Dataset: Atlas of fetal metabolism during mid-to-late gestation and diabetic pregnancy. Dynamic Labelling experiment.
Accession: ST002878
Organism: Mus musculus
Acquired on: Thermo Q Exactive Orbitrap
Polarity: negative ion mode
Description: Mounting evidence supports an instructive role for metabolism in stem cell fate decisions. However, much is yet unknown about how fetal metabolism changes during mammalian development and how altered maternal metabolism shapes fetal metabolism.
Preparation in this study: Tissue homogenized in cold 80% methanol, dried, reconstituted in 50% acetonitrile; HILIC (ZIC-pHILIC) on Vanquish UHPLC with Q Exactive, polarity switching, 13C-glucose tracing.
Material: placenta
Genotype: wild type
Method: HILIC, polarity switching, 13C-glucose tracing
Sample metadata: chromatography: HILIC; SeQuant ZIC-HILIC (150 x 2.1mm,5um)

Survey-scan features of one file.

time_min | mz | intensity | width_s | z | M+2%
7.18 | 304.0697 | 1.9e5 | 12 | - | -
7.18 | 294.0281 | 1.6e5 | 15 | - | -
7.18 | 167.0100 | 1.1e5 | 12 | - | -
7.18 | 300.0843 | 1.1e5 | 12 | - | -
7.18 | 96.9682 | 1.1e5 | 15 | - | -
7.18 | 213.0158 | 7.2e4 | 18 | - | -
7.18 | 182.0573 | 6.8e4 | 15 | - | -
7.18 | 347.0746 | 5.7e4 | 15 | - | -
7.23 | 756.1525 | 2.4e5 | 12 | - | -
7.23 | 505.1047 | 1.9e5 | 12 | - | -
7.23 | 343.0806 | 1.9e5 | 19 | - | -
7.23 | 881.1673 | 1.7e5 | 12 | - | -
7.23 | 298.0223 | 1.5e5 | 18 | - | -
7.23 | 755.1334 | 1.3e5 | 12 | - | -
7.23 | 124.0260 | 1.3e5 | 15 | - | -
7.23 | 228.0801 | 1.1e5 | 12 | - | -
7.23 | 88.0408 | 1.0e5 | 12 | - | -
7.23 | 254.0330 | 9.8e4 | 22 | - | -
7.23 | 81.9515 | 8.7e4 | 15 | - | -
7.23 | 96.9834 | 2.8e4 | 64 | - | -
7.28 | 876.0899 | 2.2e5 | 12 | - | -
7.28 | 880.1489 | 1.4e5 | 12 | - | -
7.28 | 163.9985 | 1.2e5 | 19 | - | -
7.28 | 364.0908 | 1.0e5 | 15 | - | -
7.28 | 272.0439 | 7.1e4 | 28 | - | -
7.28 | 126.9035 | 4.7e4 | 163 | - | -
7.28 | 329.1229 | 3.1e4 | 76 | - | -
7.33 | 362.0767 | 2.0e5 | 13 | - | -
7.33 | 626.0601 | 1.5e5 | 12 | - | -
7.33 | 302.0343 | 7.3e4 | 10 | - | -
7.33 | 123.9959 | 4.8e4 | 22 | - | -
7.33 | 448.1227 | 4.6e4 | 25 | - | -
7.39 | 108.0110 | 2.5e5 | 16 | - | -
7.39 | 396.0173 | 1.9e5 | 10 | - | -
7.39 | 646.0460 | 1.7e5 | 10 | - | -
7.39 | 771.0609 | 1.7e5 | 13 | - | -
7.39 | 272.9990 | 1.5e5 | 13 | - | -
7.39 | 896.0742 | 1.1e5 | 13 | - | -
7.39 | 286.9771 | 1.0e5 | 13 | - | -
7.39 | 395.0787 | 3.9e4 | 13 | - | -
7.39 | 404.0122 | 3.2e4 | 20 | - | -
7.39 | 278.0506 | 2.9e4 | 13 | - | -
7.44 | 270.0646 | 2.6e5 | 19 | - | -
7.44 | 125.0342 | 2.2e5 | 16 | - | -
7.44 | 367.0503 | 1.7e5 | 13 | - | -
7.44 | 365.1343 | 1.7e5 | 16 | - | -
7.44 | 378.0713 | 1.7e5 | 13 | - | -
7.44 | 187.0711 | 1.3e5 | 19 | - | -
7.44 | 109.0393 | 1.2e5 | 22 | - | -
7.44 | 150.0216 | 1.2e5 | 20 | - | -
7.44 | 146.0575 | 1.2e5 | 16 | - | -
7.44 | 101.0706 | 1.0e5 | 16 | - | -
7.44 | 371.0818 | 1.0e5 | 13 | - | -
7.44 | 253.0013 | 9.6e4 | 16 | - | -
7.44 | 568.1533 | 9.5e4 | 28 | - | -
7.44 | 253.0557 | 8.1e4 | 16 | - | -
7.44 | 296.0978 | 6.7e4 | 16 | - | -
7.44 | 234.9906 | 6.5e4 | 13 | - | -
7.44 | 319.0775 | 6.3e4 | 13 | - | -
7.44 | 521.1275 | 5.8e4 | 23 | - | -
7.44 | 385.0613 | 5.7e4 | 16 | - | -
7.44 | 337.0893 | 5.5e4 | 28 | - | -
7.44 | 297.9718 | 4.8e4 | 13 | - | -
7.44 | 318.0756 | 3.4e4 | 13 | - | -
7.50 | 399.0939 | 1.8e5 | 16 | - | -
7.50 | 114.0183 | 1.6e5 | 23 | - | -
7.50 | 356.1484 | 1.2e5 | 13 | - | -
7.50 | 298.0279 | 1.2e5 | 23 | - | -
7.50 | 159.0285 | 1.2e5 | 20 | - | -
7.50 | 145.0663 | 1.0e5 | 16 | - | -
7.50 | 96.9672 | 7.0e4 | 13 | - | -
7.50 | 395.0628 | 5.6e4 | 16 | - | -
7.50 | 173.0442 | 5.5e4 | 93 | - | -
7.50 | 413.0727 | 5.1e4 | 16 | - | -
7.50 | 193.0342 | 4.0e4 | 23 | - | -
7.50 | 158.1253 | 3.5e4 | 29 | - | -
7.50 | 235.0206 | 3.2e4 | 13 | - | -
7.50 | 395.0116 | 3.1e4 | 16 | - | -
7.55 | 557.1419 | 2.2e5 | 16 | - | -
7.55 | 502.0086 | 2.0e5 | 10 | - | -
7.55 | 78.9572 | 1.8e5 | 20 | - | -
7.55 | 266.0875 | 1.7e5 | 16 | - | -
7.55 | 245.0116 | 1.7e5 | 13 | - | -
7.55 | 406.0212 | 1.3e5 | 13 | - | -
7.55 | 376.0046 | 1.2e5 | 20 | - | -
7.55 | 396.1135 | 1.1e5 | 20 | - | -
7.55 | 188.1029 | 1.0e5 | 16 | - | -
7.55 | 265.0315 | 9.8e4 | 13 | - | -
7.55 | 273.0068 | 9.0e4 | 13 | - | -
7.55 | 86.5139 | 8.9e4 | 13 | - | -
7.55 | 145.0968 | 8.5e4 | 13 | - | -
7.55 | 450.0282 | 7.7e4 | 13 | - | -
7.55 | 528.0049 | 6.6e4 | 13 | - | -
7.55 | 309.1083 | 6.0e4 | 16 | - | -
7.55 | 305.0630 | 5.4e4 | 13 | - | -
7.55 | 454.9782 | 5.3e4 | 13 | - | -
7.55 | 328.0798 | 3.7e4 | 13 | - | -
7.55 | 187.0963 | 2.9e4 | 172 | - | -
7.55 | 191.0549 | 2.7e4 | 26 | - | -
7.55 | 281.2670 | 2.4e4 | 23 | - | -
7.55 | 183.9662 | 2.0e4 | 16 | - | -
7.55 | 122.0234 | 1.8e4 | 16 | - | -
7.60 | 542.1123 | 2.1e5 | 13 | 1 | -
7.60 | 333.0583 | 1.8e5 | 26 | - | -
7.60 | 341.1077 | 1.6e5 | 16 | - | -
7.60 | 346.0374 | 1.5e5 | 16 | - | -
7.60 | 787.1149 | 9.4e4 | 16 | - | -
7.60 | 556.0914 | 9.1e4 | 13 | - | -
7.60 | 259.0565 | 7.7e4 | 16 | - | -
7.60 | 384.0109 | 5.5e4 | 13 | - | -
7.60 | 156.0111 | 2.3e4 | 23 | - | -
7.60 | 250.1440 | 2.1e4 | 26 | - | -
7.60 | 242.0331 | 2.1e4 | 19 | - | -
7.66 | 321.1293 | 2.6e5 | 22 | 1 | -
7.66 | 445.9797 | 2.0e5 | 13 | - | -
7.66 | 73.5678 | 1.7e5 | 16 | - | -
7.66 | 562.0337 | 1.2e5 | 16 | - | -
7.66 | 684.0821 | 1.1e5 | 16 | - | -
7.66 | 268.0125 | 1.1e5 | 35 | - | -
7.66 | 873.1871 | 4.9e4 | 13 | - | -
7.66 | 73.5666 | 4.8e4 | 13 | - | -
7.66 | 701.2005 | 4.6e4 | 16 | - | -
7.66 | 136.9900 | 3.8e4 | 45 | - | -
7.66 | 125.8986 | 3.0e4 | 51 | - | -
7.71 | 121.0393 | 1.8e5 | 25 | - | -
7.71 | 987.1996 | 1.7e5 | 13 | - | -
7.71 | 528.1358 | 1.7e5 | 13 | - | -
7.71 | 655.1029 | 1.6e5 | 16 | - | -
7.71 | 534.1292 | 1.4e5 | 16 | - | -
7.71 | 106.0396 | 1.3e5 | 29 | - | -
7.71 | 971.1489 | 1.1e5 | 13 | - | -
7.71 | 226.0323 | 1.1e5 | 13 | - | -
7.71 | 464.1062 | 9.8e4 | 16 | - | -
7.71 | 520.1499 | 7.5e4 | 13 | - | -
7.71 | 610.1748 | 5.7e4 | 19 | - | -
7.71 | 496.0961 | 5.1e4 | 13 | - | -
7.71 | 282.0380 | 4.5e4 | 13 | - | -
7.71 | 462.0914 | 3.1e4 | 13 | - | -
7.71 | 155.1063 | 2.1e4 | 76 | - | -
7.71 | 206.0456 | 2.0e4 | 13 | - | -
7.77 | 264.1082 | 1.7e5 | 19 | - | -
7.77 | 187.9986 | 1.4e5 | 13 | - | -
7.77 | 657.1786 | 9.9e4 | 16 | - | -
7.77 | 433.0552 | 8.0e4 | 19 | - | -
7.77 | 218.0094 | 7.4e4 | 16 | - | -
7.77 | 302.0539 | 6.5e4 | 16 | - | -
7.77 | 618.1487 | 6.2e4 | 13 | - | -
7.77 | 286.0380 | 5.7e4 | 16 | - | -
7.77 | 715.1326 | 5.3e4 | 13 | - | -
7.77 | 535.1798 | 4.2e4 | 16 | - | -
7.77 | 258.9200 | 4.2e4 | 19 | - | -
7.77 | 486.0204 | 2.8e4 | 13 | - | -
7.77 | 81.0233 | 2.8e4 | 16 | - | -
7.77 | 173.0807 | 2.1e4 | 23 | - | -
7.82 | 186.0395 | 2.5e5 | 22 | - | -
7.82 | 593.1484 | 2.5e5 | 16 | - | -
7.82 | 633.1414 | 2.3e5 | 13 | - | -
7.82 | 412.0302 | 1.7e5 | 16 | - | -
7.82 | 390.0327 | 1.5e5 | 19 | - | -
7.82 | 471.1034 | 1.3e5 | 16 | - | -
7.82 | 428.0656 | 1.3e5 | 16 | - | -
7.82 | 257.0771 | 1.1e5 | 16 | - | -
7.82 | 217.0818 | 9.8e4 | 19 | - | -
7.82 | 491.1288 | 9.2e4 | 13 | - | -
7.82 | 136.0059 | 8.3e4 | 19 | - | -
7.82 | 145.0493 | 7.5e4 | 29 | - | -
7.82 | 313.0030 | 6.6e4 | 41 | - | -
7.82 | 71.5148 | 5.8e4 | 19 | - | -
7.82 | 167.0160 | 4.2e4 | 13 | - | -
7.82 | 132.8664 | 3.6e4 | 28 | - | -
7.82 | 580.1641 | 3.3e4 | 13 | - | -
7.82 | 103.0387 | 2.5e4 | 32 | - | -
7.82 | 175.0600 | 1.9e4 | 29 | - | -
7.82 | 362.0484 | 1.9e4 | 13 | - | -
7.87 | 468.0095 | 2.1e5 | 19 | 1 | -
7.87 | 493.1270 | 2.0e5 | 12 | - | -
7.87 | 79.9555 | 1.9e5 | 19 | - | -
7.87 | 144.0652 | 1.9e5 | 16 | - | -
7.87 | 286.0759 | 1.8e5 | 19 | - | -
7.87 | 497.1464 | 1.5e5 | 19 | - | -
7.87 | 364.0363 | 1.2e5 | 16 | - | -
7.87 | 286.0727 | 1.1e5 | 19 | - | -
7.87 | 506.0426 | 1.1e5 | 22 | - | -
7.87 | 236.0295 | 1.1e5 | 16 | - | -
7.87 | 99.0437 | 7.8e4 | 19 | - | -
7.87 | 208.0191 | 5.9e4 | 19 | - | -
7.87 | 467.0131 | 5.8e4 | 19 | - | -
7.87 | 389.0365 | 4.5e4 | 16 | - | -
7.87 | 421.1563 | 3.9e4 | 16 | - | -
7.87 | 137.9852 | 3.9e4 | 16 | - | -
7.87 | 505.0466 | 3.3e4 | 13 | - | -
7.87 | 286.0236 | 3.2e4 | 29 | - | -
7.87 | 72.0077 | 3.0e4 | 35 | - | -
7.87 | 217.0333 | 2.8e4 | 35 | - | -
7.87 | 656.1812 | 2.5e4 | 22 | - | -
7.87 | 140.9849 | 2.2e4 | 25 | - | -
7.92 | 241.0109 | 2.4e5 | 19 | - | -
7.92 | 451.0850 | 2.3e5 | 12 | - | -
7.92 | 152.0008 | 1.9e5 | 19 | - | -
7.92 | 170.0445 | 1.9e5 | 16 | - | -
7.92 | 441.0983 | 1.8e5 | 13 | - | -
7.92 | 405.0642 | 1.6e5 | 13 | - | -
7.92 | 335.0739 | 1.2e5 | 16 | - | -
7.92 | 140.0106 | 1.2e5 | 12 | - | -
7.92 | 477.0754 | 1.1e5 | 16 | - | -
7.92 | 242.9960 | 9.1e4 | 19 | - | -
7.92 | 152.9943 | 9.1e4 | 16 | - | -
7.92 | 315.0404 | 8.9e4 | 22 | - | -
7.92 | 302.0984 | 8.9e4 | 12 | - | -
7.92 | 123.9007 | 8.7e4 | 181 | - | -
7.92 | 628.1747 | 8.5e4 | 12 | - | -
7.92 | 297.0391 | 7.7e4 | 12 | - | -
7.92 | 318.0212 | 6.8e4 | 12 | - | -
7.92 | 303.0318 | 6.4e4 | 16 | - | -
7.92 | 183.9695 | 5.6e4 | 16 | - | -
7.92 | 332.0785 | 4.2e4 | 12 | - | -
7.92 | 253.0491 | 4.1e4 | 25 | - | -
7.92 | 126.0546 | 3.5e4 | 51 | - | -
7.92 | 287.0007 | 3.2e4 | 12 | - | -
7.92 | 509.1022 | 2.9e4 | 16 | - | -
7.92 | 466.1218 | 2.4e4 | 13 | - | -
7.92 | 189.0393 | 2.4e4 | 16 | - | -
7.92 | 103.9975 | 2.1e4 | 76 | - | -
7.92 | 167.0525 | 1.9e4 | 25 | - | -
7.92 | 217.0149 | 1.9e4 | 54 | - | -
7.97 | 306.0754 | 2.3e5 | 19 | - | -
7.97 | 248.0765 | 2.0e5 | 16 | - | -
7.97 | 357.1325 | 1.8e5 | 19 | - | -
7.97 | 418.1012 | 1.6e5 | 16 | - | -
7.97 | 425.1355 | 1.6e5 | 16 | - | -
7.97 | 204.0502 | 1.5e5 | 16 | - | -
7.97 | 469.0877 | 1.0e5 | 13 | - | -
7.97 | 265.1471 | 8.8e4 | 45 | - | -
7.97 | 250.0187 | 8.5e4 | 19 | - | -
7.97 | 359.0436 | 8.1e4 | 13 | - | -
7.97 | 293.0982 | 7.7e4 | 32 | - | -
7.97 | 395.9983 | 7.5e4 | 12 | - | -
7.97 | 317.0557 | 7.5e4 | 16 | - | -
7.97 | 390.9800 | 7.4e4 | 28 | - | -
7.97 | 184.0005 | 7.0e4 | 19 | - | -
7.97 | 295.0924 | 6.6e4 | 12 | - | -
7.97 | 129.0308 | 6.4e4 | 13 | - | -
7.97 | 142.9973 | 6.0e4 | 22 | - | -
7.97 | 293.0418 | 5.5e4 | 13 | - | -
7.97 | 100.0390 | 4.9e4 | 22 | - | -
7.97 | 156.0653 | 4.4e4 | 41 | - | -
7.97 | 531.0801 | 3.7e4 | 16 | - | -
7.97 | 278.0507 | 3.4e4 | 19 | - | -
7.97 | 151.0113 | 3.3e4 | 16 | - | -
7.97 | 311.1678 | 3.1e4 | 19 | - | -
7.97 | 269.2115 | 2.8e4 | 172 | - | -
7.97 | 179.9959 | 2.5e4 | 38 | - | -
7.97 | 141.0543 | 1.9e4 | 31 | - | -
8.02 | 282.9438 | 2.5e5 | 12 | - | -
8.02 | 322.0719 | 2.4e5 | 16 | - | -
8.02 | 323.1086 | 2.2e5 | 22 | - | -
8.02 | 304.1141 | 2.0e5 | 16 | - | -
8.02 | 244.9587 | 2.0e5 | 12 | - | -
8.02 | 302.0013 | 1.7e5 | 12 | - | -
8.02 | 258.0376 | 1.7e5 | 12 | - | -
8.02 | 200.0551 | 1.3e5 | 16 | - | -
8.02 | 264.9332 | 1.2e5 | 12 | - | -
8.02 | 263.1242 | 1.2e5 | 12 | - | -
8.02 | 331.0540 | 1.2e5 | 16 | - | -
8.02 | 372.9694 | 9.1e4 | 28 | - | -
8.02 | 327.9959 | 7.8e4 | 13 | - | -
8.02 | 286.0804 | 7.5e4 | 28 | - | -
8.02 | 329.0293 | 4.1e4 | 22 | - | -
8.02 | 180.0322 | 4.0e4 | 32 | - | -
8.08 | 329.1111 | 1.5e5 | 13 | - | -
8.08 | 213.0158 | 1.2e5 | 19 | - | -
8.08 | 185.0556 | 8.0e4 | 16 | - | -
8.08 | 423.0286 | 6.0e4 | 16 | - | -
8.08 | 287.9859 | 5.6e4 | 13 | - | -
8.08 | 216.1343 | 5.3e4 | 13 | - | -
8.08 | 157.0604 | 5.1e4 | 50 | - | -
8.08 | 533.1340 | 4.7e4 | 13 | - | -
8.08 | 336.0590 | 4.7e4 | 13 | - | -
8.08 | 242.0425 | 4.2e4 | 13 | - | -
8.08 | 353.0588 | 4.0e4 | 16 | - | -
8.08 | 124.0390 | 2.4e4 | 140 | - | -
8.13 | 116.9271 | 2.2e5 | 13 | - | -
8.13 | 266.0040 | 1.7e5 | 13 | - | -
8.13 | 115.9193 | 8.9e4 | 13 | - | -
8.13 | 410.0974 | 8.3e4 | 16 | - | -
8.13 | 132.0119 | 3.6e4 | 13 | - | -
8.13 | 144.1096 | 2.9e4 | 76 | - | -
8.13 | 409.0419 | 2.5e4 | 16 | - | -
8.18 | 122.9838 | 2.4e5 | 22 | - | -
8.18 | 315.0951 | 2.0e5 | 16 | - | -
8.18 | 168.0418 | 1.8e5 | 19 | - | -
8.18 | 474.1448 | 1.5e5 | 19 | - | -
8.18 | 152.0104 | 1.4e5 | 16 | - | -
8.18 | 71.0124 | 1.2e5 | 25 | - | -
8.18 | 133.0261 | 8.6e4 | 16 | - | -
8.18 | 175.0365 | 8.2e4 | 16 | - | -
8.18 | 382.0994 | 7.8e4 | 13 | - | -
8.18 | 95.9604 | 7.6e4 | 16 | - | -
8.18 | 280.0350 | 6.5e4 | 13 | - | -
8.18 | 304.0778 | 6.0e4 | 28 | - | -
8.18 | 137.0343 | 4.6e4 | 44 | - | -
8.18 | 320.9865 | 4.3e4 | 13 | - | -
8.18 | 279.0259 | 4.0e4 | 16 | - | -
8.18 | 228.0632 | 3.4e4 | 13 | - | -
8.18 | 226.0475 | 2.9e4 | 13 | - | -
8.18 | 148.0423 | 2.7e4 | 16 | - | -
8.18 | 313.9806 | 2.2e4 | 13 | - | -
8.18 | 78.9655 | 2.1e4 | 45 | - | -
8.18 | 187.0599 | 1.8e4 | 22 | - | -
8.24 | 272.0534 | 2.5e5 | 13 | 1 | -
8.24 | 337.0772 | 2.4e5 | 19 | - | -
8.24 | 329.0592 | 2.2e5 | 16 | - | -
8.24 | 343.0899 | 1.7e5 | 16 | - | -
8.24 | 174.0332 | 1.6e5 | 13 | - | -
8.24 | 195.0400 | 1.5e5 | 22 | - | -
8.24 | 169.0605 | 1.5e5 | 25 | - | -
8.24 | 213.0505 | 1.3e5 | 32 | - | -
8.24 | 139.0499 | 1.1e5 | 38 | - | -
8.24 | 309.0307 | 1.1e5 | 13 | - | -
8.24 | 142.0496 | 1.1e5 | 19 | - | -
8.24 | 343.1166 | 9.4e4 | 13 | - | -
8.24 | 480.1817 | 9.1e4 | 13 | - | -
8.24 | 303.0226 | 7.8e4 | 13 | - | -
8.24 | 316.1140 | 7.3e4 | 16 | - | -
8.24 | 174.0298 | 7.3e4 | 16 | - | -
8.24 | 520.1424 | 7.3e4 | 13 | - | -
8.24 | 125.0706 | 6.8e4 | 22 | - | -
8.24 | 221.0656 | 6.6e4 | 31 | - | -
8.24 | 203.0484 | 6.0e4 | 32 | - | -
8.24 | 201.0504 | 5.4e4 | 25 | - | -
8.24 | 196.0216 | 5.1e4 | 13 | - | -
8.24 | 236.0029 | 5.1e4 | 13 | - | -
8.24 | 284.0378 | 5.0e4 | 13 | - | -
8.24 | 489.1425 | 4.9e4 | 13 | - | -
8.24 | 229.0278 | 4.9e4 | 19 | - | -
8.24 | 283.1038 | 4.3e4 | 13 | - | -
8.24 | 331.0125 | 4.0e4 | 13 | - | -
8.24 | 526.1509 | 4.0e4 | 13 | - | -
8.24 | 346.0386 | 4.0e4 | 13 | - | -
8.24 | 182.0429 | 3.4e4 | 19 | - | -
8.24 | 272.0881 | 3.3e4 | 47 | - | -
8.24 | 299.9859 | 3.1e4 | 13 | - | -
8.24 | 269.0205 | 2.8e4 | 13 | - | -
8.24 | 88.0107 | 2.6e4 | 38 | - | -
8.24 | 747.2656 | 2.5e4 | 19 | - | -
8.24 | 173.0917 | 2.5e4 | 19 | - | -
8.24 | 111.0437 | 2.3e4 | 22 | - | -
8.24 | 108.0203 | 1.6e4 | 29 | - | -
8.29 | 260.0226 | 1.1e5 | 19 | - | -
8.29 | 456.1028 | 8.1e4 | 13 | - | -
8.29 | 194.0035 | 7.6e4 | 16 | - | -
8.29 | 131.0336 | 6.7e4 | 32 | - | -
8.29 | 169.9848 | 5.4e4 | 16 | - | -
8.29 | 273.0250 | 5.0e4 | 13 | - | -
8.29 | 145.1221 | 1.8e4 | 41 | - | -
8.34 | 295.0191 | 2.4e5 | 16 | - | -
8.34 | 217.0819 | 1.6e5 | 16 | - | -
8.34 | 426.1606 | 9.8e4 | 12 | - | -
8.34 | 306.0488 | 5.7e4 | 16 | - | -
8.34 | 484.1245 | 5.1e4 | 19 | - | -
8.34 | 348.0382 | 4.0e4 | 13 | - | -
8.34 | 486.0426 | 3.3e4 | 13 | - | -
8.34 | 118.9501 | 2.9e4 | 19 | - | -
8.34 | 378.0251 | 2.9e4 | 13 | - | -
8.34 | 176.0550 | 2.9e4 | 16 | - | -
8.34 | 269.0884 | 2.7e4 | 19 | - | -
8.34 | 349.1192 | 2.6e4 | 16 | - | -
8.34 | 130.9971 | 2.4e4 | 28 | - | -
8.34 | 210.0325 | 2.0e4 | 22 | - | -
8.34 | 136.9608 | 1.9e4 | 19 | - | -
8.34 | 180.9507 | 1.7e4 | 16 | - | -
8.39 | 308.0978 | 8.1e4 | 16 | - | -
8.39 | 162.0216 | 4.5e4 | 12 | - | -
8.39 | 254.0330 | 3.2e4 | 26 | - | -
8.39 | 144.0288 | 3.2e4 | 12 | - | -
8.39 | 94.9761 | 1.5e4 | 26 | - | -
8.45 | 212.9615 | 2.3e5 | 16 | - | -
8.45 | 343.0188 | 2.0e5 | 13 | - | -
8.45 | 192.9868 | 2.0e5 | 13 | - | -
8.45 | 302.9953 | 1.6e5 | 23 | - | -
8.45 | 154.9460 | 1.2e5 | 23 | - | -
8.45 | 211.9988 | 1.0e5 | 16 | - | -
8.45 | 146.0267 | 1.0e5 | 19 | - | -
8.45 | 84.0441 | 8.8e4 | 16 | - | -
8.45 | 381.0423 | 8.5e4 | 13 | 1 | -
8.45 | 192.0126 | 8.4e4 | 16 | - | -
8.45 | 248.0766 | 8.4e4 | 19 | - | -
8.45 | 296.0371 | 7.8e4 | 16 | - | -
8.45 | 324.9771 | 7.8e4 | 16 | - | -
8.45 | 198.0525 | 7.2e4 | 12 | - | -
8.45 | 382.0929 | 6.5e4 | 13 | - | -
8.45 | 363.9820 | 5.8e4 | 13 | - | -
8.45 | 182.0116 | 5.4e4 | 16 | - | -
8.45 | 168.0087 | 4.8e4 | 13 | - | -
8.45 | 243.0978 | 4.6e4 | 13 | - | -
8.45 | 334.9458 | 4.3e4 | 13 | - | -
8.45 | 274.9794 | 3.3e4 | 13 | - | -
8.45 | 152.9944 | 2.8e4 | 13 | - | -
8.45 | 181.0129 | 2.6e4 | 26 | - | -
8.45 | 151.9910 | 2.4e4 | 13 | - | -
